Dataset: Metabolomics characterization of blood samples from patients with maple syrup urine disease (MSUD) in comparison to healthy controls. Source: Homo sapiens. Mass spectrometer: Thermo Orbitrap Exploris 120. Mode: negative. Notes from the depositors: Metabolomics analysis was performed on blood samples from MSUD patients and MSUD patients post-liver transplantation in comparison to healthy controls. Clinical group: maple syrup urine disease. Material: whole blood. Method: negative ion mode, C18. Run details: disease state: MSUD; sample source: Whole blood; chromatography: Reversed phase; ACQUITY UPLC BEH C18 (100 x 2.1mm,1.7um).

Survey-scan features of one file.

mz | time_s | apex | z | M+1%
71.0502 | 40 | 7.7e4 | - | -
130.9442 | 40 | 6.0e5 | - | -
131.0907 | 40 | 5.4e5 | 1 | 8
278.9815 | 40 | 1.8e5 | - | -
229.0578 | 40 | 9.3e4 | - | -
165.0419 | 40 | 6.4e4 | - | -
292.0338 | 40 | 6.0e4 | - | -
310.0505 | 40 | 5.0e4 | - | -
201.1245 | 40 | 4.9e4 | - | -
124.0404 | 40 | 4.7e4 | - | -
95.0251 | 40 | 4.6e4 | - | -
187.0099 | 40 | 5.1e5 | - | -
117.9287 | 40 | 2.8e5 | - | -
234.9566 | 40 | 1.8e5 | - | -
281.9712 | 40 | 6.9e4 | - | -
254.0670 | 40 | 4.8e4 | - | -
115.0401 | 40 | 5.9e5 | 1 | 7
159.9392 | 40 | 4.5e5 | - | -
203.0231 | 40 | 2.4e5 | 1 | 15
306.0494 | 40 | 1.6e5 | - | -
235.9795 | 40 | 1.5e5 | - | -
293.0317 | 40 | 1.2e5 | - | -
272.0991 | 40 | 9.5e4 | - | -
136.8918 | 41 | 6.2e5 | - | -
164.0717 | 41 | 5.4e5 | 1 | 10
307.0473 | 41 | 2.7e5 | 1 | 13
135.8948 | 41 | 2.3e5 | - | -
93.0207 | 41 | 1.8e5 | - | -
118.9268 | 41 | 1.3e5 | - | -
132.9002 | 41 | 1.0e5 | - | -
142.9249 | 41 | 8.1e4 | - | -
242.9773 | 41 | 6.6e4 | - | -
186.0228 | 41 | 6.0e4 | - | -
161.9356 | 41 | 1.8e5 | 1 | 16
289.9797 | 41 | 1.6e5 | - | -
359.1248 | 41 | 9.0e4 | - | -
230.0126 | 41 | 8.0e4 | - | -
189.0074 | 41 | 7.5e4 | - | -
295.0283 | 41 | 6.5e4 | - | -
136.8917 | 41 | 5.0e5 | - | -
238.9128 | 41 | 2.7e5 | - | -
194.9059 | 41 | 1.4e5 | - | -
200.8589 | 41 | 9.1e4 | - | -
308.0448 | 41 | 7.6e4 | - | -
237.9164 | 41 | 7.3e4 | - | -
239.9127 | 41 | 4.8e4 | - | -
190.0544 | 41 | 2.7e5 | - | -
216.8538 | 42 | 7.1e5 | - | -
93.0207 | 42 | 2.0e5 | - | -
160.0377 | 42 | 2.2e5 | - | -
66.0098 | 42 | 1.8e5 | - | -
162.9340 | 42 | 6.0e4 | - | -
117.9287 | 42 | 5.0e5 | - | -
127.0013 | 42 | 2.9e5 | - | -
142.9752 | 42 | 1.9e5 | - | -
93.0207 | 42 | 2.2e5 | - | -
161.9136 | 42 | 4.6e4 | - | -
114.9341 | 43 | 2.3e5 | - | -
136.8917 | 43 | 4.4e5 | - | -
172.9942 | 43 | 6.4e4 | - | -
120.0316 | 43 | 4.3e5 | - | -
176.9501 | 43 | 1.5e5 | 1 | 6
121.0156 | 43 | 1.1e5 | - | -
142.9752 | 44 | 1.4e5 | - | -
118.9269 | 44 | 1.3e5 | - | -
211.9292 | 44 | 1.0e5 | - | -
163.9526 | 44 | 8.7e4 | - | -
214.8593 | 44 | 8.7e4 | - | -
156.9909 | 44 | 4.1e5 | - | -
135.0312 | 44 | 1.2e5 | - | -
164.0717 | 44 | 3.5e5 | - | -
121.0156 | 44 | 1.2e5 | - | -
126.9647 | 44 | 7.7e5 | - | -
78.9189 | 44 | 7.3e5 | - | -
158.9392 | 44 | 6.0e5 | - | -
117.0557 | 44 | 3.3e5 | - | -
147.9588 | 44 | 1.3e5 | - | -
161.0218 | 45 | 1.2e5 | - | -
115.0401 | 45 | 1.0e5 | - | -
218.8520 | 45 | 5.5e4 | - | -
93.0207 | 45 | 2.1e5 | - | -
187.0099 | 45 | 3.6e5 | - | -
164.0717 | 45 | 3.5e5 | - | -
217.8539 | 46 | 2.4e5 | - | -
118.9269 | 46 | 1.2e5 | - | -
121.0156 | 46 | 1.0e5 | - | -
160.0378 | 46 | 2.1e5 | - | -
214.8594 | 46 | 1.0e5 | - | -
80.9168 | 46 | 7.4e5 | - | -
164.0720 | 46 | 3.0e5 | - | -
156.9909 | 47 | 2.9e5 | - | -
187.8848 | 47 | 4.6e4 | - | -
78.9189 | 47 | 7.3e5 | - | -
100.9336 | 47 | 2.8e5 | - | -
176.9704 | 47 | 1.7e5 | 1 | 10
176.9501 | 47 | 1.4e5 | - | -
135.0430 | 47 | 1.4e5 | 1 | 6
93.0207 | 47 | 2.0e5 | - | -
134.8947 | 48 | 6.3e5 | - | -
89.0244 | 48 | 3.4e5 | - | -
164.0717 | 48 | 2.8e5 | - | -
176.9703 | 48 | 1.6e5 | - | -
78.9189 | 49 | 7.4e5 | - | -
135.0429 | 49 | 1.3e5 | - | -
158.9391 | 49 | 6.0e5 | - | -
130.0874 | 50 | 5.1e5 | - | -
100.9336 | 50 | 3.3e5 | - | -
135.0425 | 50 | 1.4e5 | - | -
120.0316 | 50 | 3.7e5 | - | -
141.0170 | 50 | 6.5e5 | - | -
121.0156 | 50 | 1.2e5 | - | -
176.9703 | 50 | 1.6e5 | - | -
187.0099 | 51 | 2.8e5 | - | -
121.0296 | 51 | 6.1e4 | - | -
117.9287 | 51 | 3.8e5 | - | -
162.8935 | 51 | 5.0e4 | - | -
89.0244 | 52 | 3.4e5 | - | -
117.0207 | 52 | 5.4e4 | - | -
117.9287 | 52 | 3.9e5 | - | -
66.0098 | 52 | 1.7e5 | - | -
135.0313 | 52 | 7.2e4 | - | -
100.9336 | 53 | 3.7e5 | - | -
93.0207 | 53 | 2.2e5 | - | -
176.9703 | 53 | 1.6e5 | - | -
207.9424 | 53 | 8.4e4 | - | -
176.9501 | 53 | 1.5e5 | - | -
163.9526 | 53 | 9.8e4 | - | -
220.9602 | 54 | 4.0e5 | - | -
134.8949 | 54 | 3.6e5 | - | -
78.9189 | 54 | 6.9e5 | - | -
176.9703 | 54 | 1.6e5 | 1 | 8
135.0312 | 54 | 2.1e5 | - | -
80.9168 | 55 | 7.5e5 | - | -
78.9189 | 55 | 7.2e5 | - | -
100.9336 | 55 | 4.3e5 | - | -
130.0874 | 55 | 6.6e5 | - | -
160.9390 | 55 | 5.6e4 | - | -
117.9287 | 55 | 3.9e5 | - | -
180.0666 | 55 | 3.0e5 | 1 | 10
93.0207 | 56 | 2.0e5 | - | -
144.9235 | 56 | 1.4e5 | - | -
207.9424 | 56 | 8.9e4 | - | -
202.9874 | 56 | 9.1e4 | - | -
126.9647 | 56 | 7.6e5 | - | -
66.0098 | 56 | 1.7e5 | - | -
135.0313 | 57 | 3.9e5 | 1 | 7
89.0244 | 57 | 3.2e5 | - | -
147.9589 | 57 | 1.4e5 | - | -
164.0717 | 57 | 2.4e5 | - | -
93.0207 | 57 | 2.2e5 | - | -
135.0425 | 57 | 1.6e5 | - | -
116.9309 | 57 | 5.7e4 | - | -
121.0302 | 57 | 5.4e4 | - | -
134.8947 | 58 | 3.7e5 | - | -
176.9703 | 58 | 1.6e5 | 1 | 11
126.9647 | 58 | 7.6e5 | - | -
216.8538 | 58 | 6.3e5 | - | -
93.0207 | 59 | 2.1e5 | - | -
176.9501 | 59 | 1.5e5 | - | -
207.9424 | 59 | 8.4e4 | - | -
306.0495 | 59 | 4.9e4 | - | -
164.0717 | 59 | 2.5e5 | - | -
166.9937 | 60 | 1.3e5 | - | -
78.9189 | 60 | 7.2e5 | - | -
235.9796 | 60 | 7.9e4 | - | -
135.0430 | 60 | 1.2e5 | - | -
178.9658 | 60 | 7.4e4 | - | -
89.0244 | 60 | 3.0e5 | 1 | 5
164.0717 | 61 | 2.4e5 | - | -
100.9336 | 61 | 3.5e5 | - | -
160.9390 | 61 | 5.7e4 | - | -
220.9602 | 61 | 4.4e5 | - | -
176.9703 | 61 | 1.6e5 | 1 | 8
118.9269 | 61 | 1.1e5 | - | -
235.9660 | 61 | 4.9e4 | - | -
80.9168 | 62 | 7.4e5 | - | -
93.0207 | 62 | 2.2e5 | - | -
78.9189 | 62 | 6.9e5 | - | -
160.0377 | 62 | 2.3e5 | - | -
75.0088 | 62 | 1.0e5 | - | -
66.0098 | 62 | 1.8e5 | - | -
216.8538 | 63 | 6.5e5 | - | -
158.9392 | 63 | 6.3e5 | - | -
117.9288 | 63 | 3.3e5 | - | -
89.0244 | 63 | 3.1e5 | - | -
135.0426 | 63 | 1.4e5 | - | -
78.9189 | 64 | 7.0e5 | - | -
160.0380 | 64 | 2.1e5 | - | -
176.9703 | 64 | 1.8e5 | - | -
80.9168 | 64 | 7.5e5 | - | -
121.0156 | 64 | 1.2e5 | - | -
141.0170 | 64 | 5.6e5 | - | -
176.9501 | 64 | 1.6e5 | - | -
130.0874 | 65 | 5.1e5 | - | -
89.0244 | 65 | 3.1e5 | - | -
135.0425 | 65 | 1.5e5 | - | -
141.0170 | 66 | 5.6e5 | - | -
158.9392 | 66 | 6.2e5 | - | -
175.9525 | 66 | 5.5e4 | - | -
120.0317 | 67 | 4.1e5 | - | -
